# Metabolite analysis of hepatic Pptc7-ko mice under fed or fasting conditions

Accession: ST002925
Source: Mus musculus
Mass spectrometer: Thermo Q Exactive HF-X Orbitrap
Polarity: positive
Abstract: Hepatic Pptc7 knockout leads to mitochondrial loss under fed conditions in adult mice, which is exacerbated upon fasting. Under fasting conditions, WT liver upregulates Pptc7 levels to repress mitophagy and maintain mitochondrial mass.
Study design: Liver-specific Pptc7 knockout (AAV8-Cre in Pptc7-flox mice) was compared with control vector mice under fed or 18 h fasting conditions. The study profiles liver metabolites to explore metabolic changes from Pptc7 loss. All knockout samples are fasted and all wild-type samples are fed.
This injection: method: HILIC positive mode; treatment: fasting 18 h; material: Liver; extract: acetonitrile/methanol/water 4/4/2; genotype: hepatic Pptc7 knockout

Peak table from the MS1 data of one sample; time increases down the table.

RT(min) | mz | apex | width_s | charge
11.59 | 388.1729 | 3.2e5 | 4 | -
11.59 | 336.1401 | 2.7e5 | 6 | -
11.59 | 350.6054 | 2.2e5 | 6 | -
11.60 | 132.0768 | 3.0e6 | 6 | 1
11.60 | 147.0764 | 2.5e6 | 4 | 1
11.60 | 101.0601 | 1.3e6 | 3 | -
11.60 | 100.0761 | 1.2e6 | 4 | -
11.60 | 130.0500 | 1.0e6 | 3 | -
11.60 | 234.0249 | 8.2e5 | 5 | -
11.60 | 112.0508 | 8.1e5 | 4 | -
11.60 | 176.1030 | 6.6e5 | 4 | -
11.60 | 229.1183 | 3.3e5 | 4 | -
11.60 | 70.0658 | 2.3e5 | 5 | -
11.61 | 575.1009 | 2.0e6 | 3 | 1
11.61 | 120.0657 | 1.2e6 | 4 | -
11.61 | 247.0939 | 9.5e5 | 5 | 1
11.61 | 214.1073 | 9.2e5 | 5 | 1
11.61 | 687.1170 | 8.1e5 | 3 | 1
11.61 | 424.1016 | 7.2e5 | 3 | 1
11.61 | 176.1281 | 7.0e5 | 8 | -
11.61 | 247.1287 | 5.1e5 | 4 | -
11.61 | 157.0971 | 4.8e5 | 4 | -
11.61 | 346.0405 | 4.7e5 | 4 | -
11.61 | 597.0828 | 4.5e5 | 4 | -
11.61 | 216.0144 | 4.3e5 | 4 | -
11.61 | 374.1571 | 3.4e5 | 3 | -
11.61 | 394.2068 | 3.2e5 | 5 | -
11.61 | 408.0292 | 3.1e5 | 4 | -
11.61 | 460.2689 | 3.0e5 | 10 | -
11.61 | 332.1467 | 2.9e5 | 2 | -
11.61 | 290.0200 | 2.6e5 | 2 | -
11.61 | 537.0989 | 2.5e5 | 4 | -
11.62 | 340.1600 | 9.4e5 | 5 | -
11.62 | 749.1050 | 8.0e5 | 4 | 1
11.62 | 442.0421 | 8.0e5 | 3 | 1
11.62 | 640.1972 | 3.9e5 | 3 | -
11.62 | 298.1410 | 2.8e5 | 6 | -
11.63 | 336.1649 | 2.9e6 | 5 | 1
11.63 | 915.1939 | 2.5e6 | 4 | 1
11.63 | 458.1004 | 4.4e5 | 4 | -
11.63 | 506.0064 | 3.6e5 | 4 | -
11.63 | 402.0208 | 2.8e5 | 3 | -
11.64 | 190.1437 | 2.1e6 | 9 | 1
11.64 | 621.1681 | 5.9e5 | 3 | -
11.64 | 299.1211 | 4.9e5 | 6 | -
11.64 | 306.5009 | 3.1e5 | 4 | -
11.64 | 305.8045 | 2.5e5 | 6 | -
11.65 | 289.1136 | 4.3e5 | 7 | -
11.65 | 338.0301 | 4.0e5 | 4 | -
11.65 | 247.1655 | 3.6e5 | 8 | -
11.65 | 234.0528 | 3.1e5 | 4 | -
11.65 | 643.1489 | 2.7e5 | 3 | -
11.66 | 98.9845 | 2.8e5 | 4 | -
11.67 | 515.2127 | 1.8e6 | 3 | 1
11.67 | 184.0732 | 9.7e5 | 6 | -
11.67 | 555.1974 | 5.3e5 | 5 | -
11.67 | 305.1451 | 5.2e5 | 5 | -
11.67 | 257.8915 | 2.5e5 | 4 | -
11.67 | 258.3256 | 2.4e5 | 3 | -
11.68 | 257.8401 | 1.2e6 | 6 | -
11.68 | 124.9996 | 7.8e5 | 5 | -
11.68 | 318.0762 | 5.0e5 | 6 | -
11.68 | 296.0661 | 4.8e5 | 5 | -
11.68 | 266.1057 | 4.5e5 | 6 | -
11.68 | 86.0970 | 4.4e5 | 20 | -
11.68 | 537.1944 | 3.5e5 | 4 | -
11.68 | 258.3854 | 2.7e5 | 4 | -
11.69 | 132.1020 | 1.1e6 | 12 | -
11.69 | 258.3779 | 9.5e5 | 8 | -
11.69 | 380.1548 | 9.5e5 | 9 | 1
11.69 | 257.0980 | 7.4e5 | 5 | -
11.70 | 142.9480 | 1.2e6 | 10 | -
11.70 | 414.0643 | 8.2e5 | 3 | -
11.70 | 400.0509 | 4.5e5 | 5 | -
11.70 | 374.1443 | 3.6e5 | 4 | -
11.70 | 263.1239 | 3.6e5 | 5 | -
11.70 | 318.2273 | 3.3e5 | 5 | -
11.70 | 783.2677 | 3.2e5 | 3 | -
11.70 | 218.9842 | 2.5e5 | 12 | -
11.72 | 354.1391 | 1.8e6 | 14 | 1
11.72 | 645.1314 | 2.9e5 | 3 | -
11.73 | 125.0710 | 2.6e5 | 9 | -
11.74 | 344.1466 | 2.4e6 | 5 | 1
11.74 | 142.0863 | 1.3e6 | 5 | 1
11.74 | 205.0818 | 6.8e5 | 5 | -
11.74 | 159.1128 | 4.6e5 | 5 | -
11.74 | 183.9745 | 4.0e5 | 10 | -
11.74 | 180.0879 | 3.7e5 | 3 | -
11.74 | 262.9063 | 3.4e5 | 6 | -
11.74 | 160.0968 | 3.1e5 | 24 | -
11.74 | 169.9858 | 2.9e5 | 3 | -
11.75 | 132.0768 | 2.4e6 | 12 | -
11.75 | 229.1546 | 2.0e6 | 8 | 1
11.75 | 191.0661 | 1.6e6 | 4 | 1
11.75 | 101.0713 | 5.2e5 | 14 | -
11.75 | 146.9803 | 3.7e5 | 8 | -
11.76 | 357.2129 | 1.8e6 | 19 | 1
11.76 | 130.0499 | 1.0e6 | 9 | -
11.76 | 369.2129 | 8.9e5 | 17 | 1
11.76 | 144.9821 | 8.6e5 | 9 | -
11.76 | 110.0716 | 8.6e5 | 5 | -
11.76 | 288.2530 | 6.9e5 | 10 | 1
11.76 | 708.5113 | 5.8e5 | 7 | 1
11.76 | 450.0181 | 3.8e5 | 4 | -
11.76 | 253.1217 | 2.7e5 | 3 | -
11.76 | 290.1198 | 2.6e5 | 5 | 2
11.76 | 579.2335 | 2.2e5 | 3 | -
11.77 | 231.0974 | 2.6e6 | 5 | 1
11.77 | 126.0221 | 6.6e5 | 6 | -
11.77 | 339.1215 | 4.5e5 | 5 | 1
11.77 | 262.1807 | 4.0e5 | 3 | -
11.77 | 444.0312 | 3.2e5 | 4 | -
11.77 | 460.2690 | 3.0e5 | 9 | 1
11.77 | 722.5096 | 2.9e5 | 11 | 1
11.77 | 129.0659 | 2.7e5 | 19 | -
11.78 | 261.4170 | 6.8e5 | 5 | -
11.78 | 260.8679 | 6.2e5 | 3 | -
11.79 | 147.0763 | 2.2e6 | 9 | 1
11.79 | 556.1376 | 1.2e6 | 5 | 1
11.79 | 654.1855 | 9.8e5 | 5 | 1
11.79 | 249.1443 | 9.8e5 | 4 | 1
11.79 | 327.5960 | 6.0e5 | 4 | 2
11.79 | 314.1360 | 5.8e5 | 5 | -
11.79 | 176.1029 | 4.5e5 | 8 | -
11.79 | 486.0628 | 4.5e5 | 4 | -
11.79 | 171.1127 | 3.9e5 | 7 | -
11.79 | 748.2977 | 2.5e5 | 5 | 1
11.80 | 162.0760 | 1.6e6 | 8 | -
11.80 | 106.0866 | 1.4e6 | 5 | 1
11.80 | 360.1413 | 1.0e6 | 3 | 1
11.80 | 308.0908 | 1.0e6 | 9 | 1
11.80 | 108.0559 | 6.0e5 | 8 | -
11.80 | 213.1232 | 5.9e5 | 11 | 1
11.80 | 157.0607 | 4.9e5 | 12 | -
11.80 | 159.0764 | 2.4e5 | 8 | -
11.81 | 511.0964 | 2.1e6 | 5 | 1
11.81 | 124.0871 | 8.3e5 | 22 | -
11.81 | 90.0555 | 6.1e5 | 9 | -
11.81 | 229.1181 | 5.9e5 | 7 | 1
11.81 | 148.0967 | 3.9e5 | 9 | -
11.81 | 286.1395 | 2.6e5 | 5 | -
11.83 | 138.0580 | 1.7e6 | 6 | 1
11.83 | 212.0950 | 6.7e5 | 5 | -
11.83 | 120.0477 | 5.6e5 | 5 | -
11.83 | 79.9903 | 4.4e5 | 3 | -
11.84 | 527.0703 | 7.1e5 | 4 | -
11.84 | 360.1286 | 5.1e5 | 4 | -
11.84 | 290.1703 | 4.4e5 | 4 | -
11.84 | 673.0697 | 3.8e5 | 5 | 1
11.84 | 691.0625 | 3.0e5 | 7 | 1
11.84 | 308.0810 | 3.0e5 | 3 | -
11.84 | 766.0643 | 2.6e5 | 4 | 1
11.85 | 307.0829 | 2.8e6 | 4 | 2
11.85 | 110.0716 | 2.1e6 | 6 | 1
11.85 | 159.0876 | 9.1e5 | 4 | 1
11.85 | 241.1546 | 6.6e5 | 19 | -
11.85 | 242.1150 | 5.2e5 | 3 | -
11.85 | 484.1166 | 4.6e5 | 4 | 1
11.85 | 568.1377 | 4.3e5 | 3 | 1
11.85 | 247.1287 | 3.7e5 | 4 | -
11.85 | 565.1378 | 3.0e5 | 5 | -
11.85 | 707.0339 | 2.8e5 | 5 | 1
11.85 | 199.9989 | 2.4e5 | 5 | -
11.86 | 231.1702 | 1.8e6 | 6 | 1
11.86 | 134.0812 | 1.1e6 | 3 | -
11.86 | 130.0863 | 9.7e5 | 3 | 1
11.86 | 250.0508 | 4.4e5 | 5 | -
11.86 | 471.1399 | 4.1e5 | 5 | 1
11.86 | 157.0742 | 2.6e5 | 5 | -
11.86 | 120.0809 | 2.2e5 | 9 | -
11.87 | 100.0873 | 2.0e6 | 13 | 1
11.87 | 296.0657 | 1.2e6 | 5 | 1
11.88 | 673.0981 | 4.4e5 | 4 | 1
11.88 | 782.0384 | 2.4e5 | 6 | 1
11.88 | 103.1234 | 2.4e5 | 12 | -
11.89 | 689.0706 | 7.4e5 | 4 | 1
11.89 | 225.2072 | 5.7e5 | 12 | -
11.89 | 727.0267 | 3.9e5 | 4 | 1
11.89 | 272.0640 | 3.9e5 | 4 | -
11.89 | 201.1344 | 3.5e5 | 4 | -
11.91 | 158.9219 | 8.1e5 | 6 | -
11.91 | 253.1180 | 2.4e5 | 5 | -
11.92 | 96.9282 | 5.2e5 | 3 | -
11.93 | 349.0575 | 1.6e6 | 3 | 1
11.93 | 291.1296 | 1.1e6 | 5 | 1
11.93 | 387.0134 | 5.6e5 | 4 | -
11.93 | 427.0949 | 3.6e5 | 14 | 1
11.93 | 138.1025 | 2.6e5 | 4 | -
11.93 | 424.9692 | 2.6e5 | 3 | -
11.94 | 81.9884 | 4.4e5 | 5 | -
11.94 | 329.0854 | 4.3e5 | 4 | 1
11.97 | 96.9281 | 9.6e5 | 3 | -
11.98 | 156.0420 | 1.4e6 | 17 | 1
11.98 | 152.0220 | 9.7e5 | 12 | -
12.00 | 200.0682 | 1.5e6 | 11 | 1
12.00 | 250.0508 | 1.4e6 | 9 | 1
12.00 | 394.0425 | 7.8e5 | 4 | 1
12.00 | 112.8959 | 7.8e5 | 3 | -
12.00 | 348.7844 | 2.6e5 | 8 | -
12.01 | 310.8286 | 9.4e5 | 11 | -
12.01 | 335.8681 | 8.0e5 | 8 | -
12.01 | 214.8498 | 7.9e5 | 12 | -
12.01 | 453.1671 | 7.5e5 | 27 | -
12.01 | 250.8840 | 6.8e5 | 13 | -
12.01 | 408.8055 | 6.6e5 | 8 | -
12.01 | 544.7607 | 4.5e5 | 9 | -
12.01 | 231.9882 | 3.4e5 | 9 | -
12.01 | 312.8268 | 3.2e5 | 8 | -
12.01 | 386.8163 | 3.1e5 | 8 | -
12.01 | 446.7615 | 3.0e5 | 8 | -
12.01 | 392.9061 | 2.9e5 | 10 | -
12.01 | 582.7164 | 2.5e5 | 9 | -
12.01 | 410.8034 | 2.3e5 | 8 | -
12.02 | 604.7582 | 2.4e5 | 8 | -
12.03 | 81.9884 | 6.8e5 | 13 | -
12.04 | 290.8833 | 3.1e6 | 8 | 1
12.04 | 372.8289 | 2.0e6 | 8 | 1
12.04 | 336.8893 | 1.9e6 | 6 | 1
12.04 | 724.8017 | 1.6e6 | 6 | 1
12.04 | 238.9131 | 1.4e6 | 8 | 1
12.04 | 237.8914 | 1.4e6 | 9 | -
12.04 | 470.8060 | 1.1e6 | 6 | 1
12.04 | 140.9363 | 1.0e6 | 10 | -
12.04 | 532.8446 | 9.8e5 | 6 | 1
12.04 | 112.8960 | 7.6e5 | 7 | -
12.04 | 334.8731 | 6.6e5 | 8 | -
12.04 | 630.8254 | 6.5e5 | 5 | 1
12.04 | 822.7786 | 6.2e5 | 5 | 1
12.04 | 434.8667 | 6.1e5 | 6 | -
12.04 | 484.7936 | 6.0e5 | 7 | 1
12.04 | 318.8784 | 5.4e5 | 7 | -
12.04 | 666.7592 | 5.4e5 | 6 | -
12.04 | 141.9127 | 5.1e5 | 13 | -
12.04 | 122.9246 | 4.7e5 | 9 | -
12.04 | 506.7829 | 4.2e5 | 8 | -
12.04 | 220.9012 | 4.0e5 | 8 | -
12.04 | 531.8237 | 3.8e5 | 8 | 1
12.04 | 582.7705 | 3.7e5 | 7 | -
12.04 | 568.7814 | 3.5e5 | 7 | -
12.04 | 764.7375 | 3.4e5 | 6 | -
12.04 | 778.7244 | 3.4e5 | 6 | 1
12.04 | 530.8272 | 3.3e5 | 6 | -
12.04 | 668.7600 | 3.0e5 | 5 | -
12.04 | 629.8002 | 2.7e5 | 6 | 1
12.04 | 584.8136 | 2.7e5 | 6 | -
12.04 | 308.8496 | 2.7e5 | 8 | -
12.04 | 642.7378 | 2.6e5 | 6 | 1
12.04 | 348.8067 | 2.6e5 | 12 | -
12.04 | 114.8929 | 2.5e5 | 12 | -
12.04 | 138.9195 | 2.5e5 | 12 | -
12.04 | 800.3889 | 2.3e5 | 9 | -
12.05 | 96.9282 | 1.1e6 | 8 | -
12.05 | 433.8454 | 5.3e5 | 8 | -
12.05 | 192.9065 | 4.1e5 | 8 | -
12.05 | 486.8373 | 3.7e5 | 7 | -
12.05 | 239.8896 | 3.5e5 | 9 | -
12.05 | 680.7476 | 3.4e5 | 6 | -
12.05 | 294.9294 | 2.3e5 | 14 | -
12.06 | 114.0664 | 7.2e5 | 9 | -
12.06 | 920.7552 | 2.5e5 | 6 | -
12.06 | 367.0667 | 2.3e5 | 4 | -
12.07 | 806.8050 | 5.6e5 | 5 | 1
12.07 | 291.1549 | 4.5e5 | 5 | -
12.07 | 122.9644 | 3.9e5 | 6 | -
12.07 | 329.1106 | 2.9e5 | 4 | -
12.07 | 516.8706 | 2.8e5 | 6 | -
12.07 | 337.8661 | 2.3e5 | 9 | -
12.07 | 748.7626 | 2.2e5 | 6 | -
12.07 | 614.8495 | 2.2e5 | 5 | -
12.08 | 702.4126 | 1.9e6 | 14 | -
12.08 | 708.8279 | 1.2e6 | 6 | 1
12.08 | 454.8319 | 5.9e5 | 6 | -
12.08 | 799.3862 | 4.5e5 | 9 | -
12.08 | 348.0274 | 4.4e5 | 9 | -
12.08 | 552.8087 | 3.8e5 | 6 | -
12.08 | 650.7854 | 3.7e5 | 7 | -
12.08 | 312.0608 | 3.7e5 | 5 | -
12.08 | 470.8635 | 2.7e5 | 5 | -
12.08 | 392.8318 | 2.5e5 | 10 | -
12.09 | 594.8772 | 2.0e6 | 4 | 1
12.09 | 356.8552 | 1.0e6 | 7 | 1
12.09 | 692.8541 | 7.7e5 | 4 | 1
12.09 | 136.8358 | 5.0e5 | 5 | -
12.09 | 320.9154 | 4.3e5 | 6 | -
12.09 | 790.8309 | 3.6e5 | 5 | 1
12.09 | 294.8549 | 3.5e5 | 7 | -
12.09 | 634.8117 | 2.6e5 | 5 | -
12.09 | 302.9046 | 2.5e5 | 5 | -
12.09 | 418.8925 | 2.3e5 | 7 | -
12.09 | 417.8719 | 2.3e5 | 6 | -
12.09 | 566.7969 | 2.2e5 | 6 | -
12.10 | 774.8574 | 2.7e5 | 4 | -
12.11 | 274.9094 | 1.9e6 | 7 | 1
12.11 | 578.9034 | 1.8e6 | 4 | 1
12.11 | 176.1281 | 1.3e6 | 6 | 1
12.11 | 676.8803 | 6.7e5 | 4 | 1
12.11 | 703.4128 | 6.2e5 | 14 | -
12.11 | 319.8945 | 4.9e5 | 6 | -
12.11 | 438.8581 | 4.7e5 | 6 | -
12.11 | 296.0867 | 3.5e5 | 4 | -
12.11 | 536.8351 | 2.7e5 | 5 | -
12.11 | 758.8829 | 2.3e5 | 6 | -
12.12 | 196.8778 | 1.2e6 | 7 | -
12.12 | 340.8812 | 9.9e5 | 6 | -
12.12 | 162.8994 | 6.2e5 | 7 | -
12.12 | 198.1101 | 2.6e5 | 4 | -
12.12 | 342.8789 | 2.3e5 | 5 | -
12.12 | 742.9091 | 2.3e5 | 6 | -
12.13 | 660.9064 | 5.3e5 | 6 | 1
12.14 | 258.9356 | 1.8e6 | 7 | 1
12.14 | 562.9295 | 1.4e6 | 6 | 1
12.14 | 422.8841 | 5.2e5 | 6 | -
12.14 | 303.9207 | 3.5e5 | 7 | -
12.14 | 221.9176 | 3.0e5 | 8 | -
12.14 | 520.8614 | 2.9e5 | 5 | -
12.15 | 158.9220 | 1.4e6 | 13 | -
12.15 | 123.9409 | 6.1e5 | 4 | -
12.15 | 644.9325 | 5.8e5 | 7 | 1
12.15 | 504.8871 | 3.8e5 | 6 | -
12.15 | 586.8901 | 3.2e5 | 5 | -
12.15 | 602.8644 | 2.3e5 | 5 | -
12.16 | 546.9555 | 1.6e6 | 6 | 1
12.16 | 324.9073 | 1.4e6 | 7 | 1
12.16 | 78.9563 | 1.3e6 | 13 | -
12.16 | 628.9586 | 7.1e5 | 7 | 1
12.16 | 161.9927 | 7.0e5 | 11 | -
12.16 | 406.9105 | 6.2e5 | 8 | -
12.16 | 278.8809 | 4.3e5 | 7 | -
12.16 | 726.9353 | 2.8e5 | 6 | -
12.17 | 180.9039 | 1.2e6 | 10 | -
12.17 | 114.0664 | 6.6e5 | 4 | -
12.17 | 710.9616 | 3.0e5 | 6 | 1
12.18 | 107.9671 | 5.2e5 | 4 | -
12.18 | 652.9191 | 2.6e5 | 6 | -
12.19 | 242.9618 | 2.3e6 | 8 | 1
12.19 | 530.9817 | 2.2e6 | 6 | 1
12.19 | 612.9846 | 1.0e6 | 6 | 1
12.19 | 488.9134 | 5.8e5 | 6 | -
12.19 | 570.9167 | 4.4e5 | 6 | 1
12.19 | 694.9877 | 4.2e5 | 6 | 1
12.20 | 515.0077 | 2.3e6 | 5 | 1
12.20 | 308.9333 | 1.9e6 | 8 | 1
12.20 | 597.0107 | 1.1e6 | 6 | 1
12.20 | 390.9364 | 9.3e5 | 6 | 1
12.20 | 228.0218 | 8.8e5 | 6 | 1
12.20 | 374.9626 | 8.3e5 | 5 | 1
12.20 | 472.9397 | 6.6e5 | 6 | 1
12.20 | 685.4354 | 6.0e5 | 10 | 1
12.20 | 456.9656 | 5.1e5 | 6 | -
12.20 | 100.0874 | 5.1e5 | 7 | -
12.20 | 262.9069 | 4.9e5 | 9 | -
12.20 | 554.9427 | 4.8e5 | 6 | -
12.20 | 287.9466 | 4.7e5 | 8 | -
12.20 | 679.0137 | 4.5e5 | 4 | 1
12.20 | 246.9330 | 4.1e5 | 7 | -
12.20 | 636.9459 | 2.9e5 | 5 | 1
12.20 | 620.9717 | 2.5e5 | 4 | -
12.20 | 369.9496 | 2.4e5 | 6 | -
12.22 | 226.9877 | 2.4e6 | 6 | 1
12.22 | 292.9594 | 1.7e6 | 6 | 1
12.22 | 142.9481 | 1.5e6 | 9 | -
12.22 | 164.9300 | 1.1e6 | 7 | -
12.22 | 107.9671 | 6.5e5 | 6 | -
12.22 | 183.9746 | 5.7e5 | 8 | -
12.22 | 205.9438 | 4.5e5 | 8 | -
12.22 | 271.9728 | 4.0e5 | 6 | -
12.22 | 189.9698 | 3.8e5 | 7 | -
12.22 | 538.9690 | 3.5e5 | 6 | -
12.22 | 168.0995 | 2.5e5 | 5 | -
12.24 | 148.9934 | 3.2e5 | 8 | -
12.26 | 262.9817 | 2.3e5 | 12 | -
12.37 | 389.1318 | 8.3e5 | 5 | 1
12.42 | 101.0714 | 3.3e5 | 13 | 1
12.44 | 134.1176 | 5.6e5 | 186 | 1
12.45 | 100.0874 | 2.3e6 | 17 | -
12.45 | 223.0746 | 1.9e6 | 7 | 1
12.45 | 162.1123 | 1.4e6 | 10 | 1
12.45 | 106.0867 | 6.4e5 | 11 | 1
12.45 | 118.0865 | 4.9e5 | 16 | -
12.45 | 110.0716 | 3.2e5 | 15 | -
12.45 | 116.1073 | 2.8e5 | 12 | -
12.46 | 138.0581 | 4.4e5 | 10 | -
12.46 | 276.1553 | 2.5e5 | 6 | -
12.49 | 86.9092 | 2.1e6 | 7 | -
12.49 | 74.0971 | 7.2e5 | 14 | 1
12.49 | 125.9379 | 3.7e5 | 14 | -
12.50 | 255.1007 | 2.3e6 | 4 | 1
12.50 | 277.0828 | 4.0e5 | 4 | -
12.50 | 72.0814 | 2.7e5 | 15 | -
12.52 | 104.1074 | 3.0e6 | 48 | -
12.52 | 160.0264 | 3.3e5 | 11 | -
12.52 | 160.2387 | 3.1e5 | 6 | -
12.53 | 83.0610 | 1.7e6 | 34 | -
12.54 | 86.9091 | 1.7e6 | 3 | -
12.54 | 219.1338 | 2.5e5 | 4 | -
12.54 | 78.9562 | 2.2e5 | 18 | -
12.55 | 101.0601 | 1.7e6 | 5 | 1
12.55 | 136.9401 | 8.0e5 | 11 | -
12.55 | 222.0048 | 3.2e5 | 48 | -
12.55 | 680.4800 | 2.7e5 | 62 | -
